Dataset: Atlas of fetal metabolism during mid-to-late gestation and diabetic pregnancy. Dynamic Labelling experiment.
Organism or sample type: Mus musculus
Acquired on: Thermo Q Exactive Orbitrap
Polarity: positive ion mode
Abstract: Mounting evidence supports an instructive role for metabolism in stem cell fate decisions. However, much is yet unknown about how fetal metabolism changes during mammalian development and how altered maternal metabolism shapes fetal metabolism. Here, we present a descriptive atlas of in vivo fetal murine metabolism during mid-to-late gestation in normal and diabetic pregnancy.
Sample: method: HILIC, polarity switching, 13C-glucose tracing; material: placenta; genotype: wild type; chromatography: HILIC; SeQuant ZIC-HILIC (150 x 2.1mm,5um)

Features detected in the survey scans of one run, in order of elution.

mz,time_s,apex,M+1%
151.086,1278,2.9e3,-
145.018,1281,5.3e4,-
268.103,1281,5.3e3,-
185.117,1281,4.7e3,-
186.045,1281,4.5e3,-
379.898,1281,3.4e3,-
121.105,1281,3.1e3,-
171.120,1281,3.0e3,-
217.006,1284,4.2e3,-
140.081,1284,3.1e3,-
279.100,1284,2.8e3,-
212.114,1288,6.6e3,-
85.076,1288,3.7e3,-
418.891,1288,3.7e3,-
120.102,1291,5.0e4,-
256.933,1291,1.2e4,-
423.181,1291,9.4e3,-
112.076,1291,8.0e3,-
212.081,1294,2.2e4,-
264.158,1294,4.2e3,-
353.933,1294,3.7e3,-
195.138,1294,3.0e3,-
240.122,1294,2.7e3,-
175.997,1294,2.6e3,-
212.103,1297,4.8e4,-
445.163,1297,2.4e4,18
162.045,1297,1.1e4,-
178.956,1297,8.1e3,-
143.081,1297,6.7e3,-
156.042,1297,5.6e3,-
656.249,1297,5.4e3,-
445.118,1297,4.9e3,-
139.086,1297,4.1e3,-
126.053,1297,3.8e3,-
174.112,1297,3.8e3,-
166.086,1297,3.4e3,-
179.106,1297,2.7e3,-
156.989,1297,2.6e3,-
332.184,1300,3.6e3,-
352.936,1300,3.6e3,-
173.136,1300,3.3e3,-
285.180,1304,3.8e3,-
282.924,1304,3.4e3,-
212.138,1304,3.4e3,-
212.111,1307,1.4e4,-
212.118,1307,6.1e3,-
222.995,1307,6.0e3,-
612.816,1307,5.5e3,-
393.904,1307,4.0e3,-
224.127,1307,3.7e3,-
168.101,1307,3.7e3,-
198.016,1307,3.5e3,-
147.076,1307,3.3e3,-
102.128,1307,2.8e3,-
238.934,1307,2.3e3,-
120.102,1310,5.3e4,-
201.112,1310,3.1e3,-
372.032,1310,2.5e3,-
416.870,1313,8.1e3,-
155.070,1313,7.6e3,-
450.009,1313,6.0e3,-
244.944,1313,4.4e3,-
118.068,1313,3.8e3,-
108.044,1313,3.5e3,-
197.116,1313,3.4e3,-
261.158,1313,2.8e3,-
164.024,1313,2.7e3,-
110.096,1313,2.7e3,-
227.126,1313,2.6e3,-
195.087,1317,2.4e4,-
212.081,1317,2.0e4,-
219.982,1317,1.9e4,-
276.940,1317,6.0e3,-
225.123,1317,5.0e3,-
236.081,1317,4.8e3,-
87.044,1317,4.1e3,-
687.923,1317,3.9e3,-
83.086,1317,3.1e3,-
96.064,1317,2.9e3,-
212.086,1320,4.7e4,-
196.966,1320,2.7e4,-
462.144,1320,6.8e3,-
165.008,1320,6.7e3,-
153.102,1320,5.5e3,-
97.008,1320,2.7e3,-
95.040,1323,4.1e3,-
140.013,1323,3.6e3,-
370.184,1323,2.9e3,-
240.141,1327,1.9e4,-
232.040,1327,8.2e3,-
199.096,1327,4.1e3,-
194.136,1327,3.5e3,-
160.966,1327,3.4e3,-
585.988,1330,5.3e3,-
173.016,1330,4.0e3,-
169.097,1330,3.8e3,-
240.122,1330,3.7e3,-
354.209,1330,3.7e3,-
170.081,1330,3.7e3,-
262.143,1330,3.4e3,-
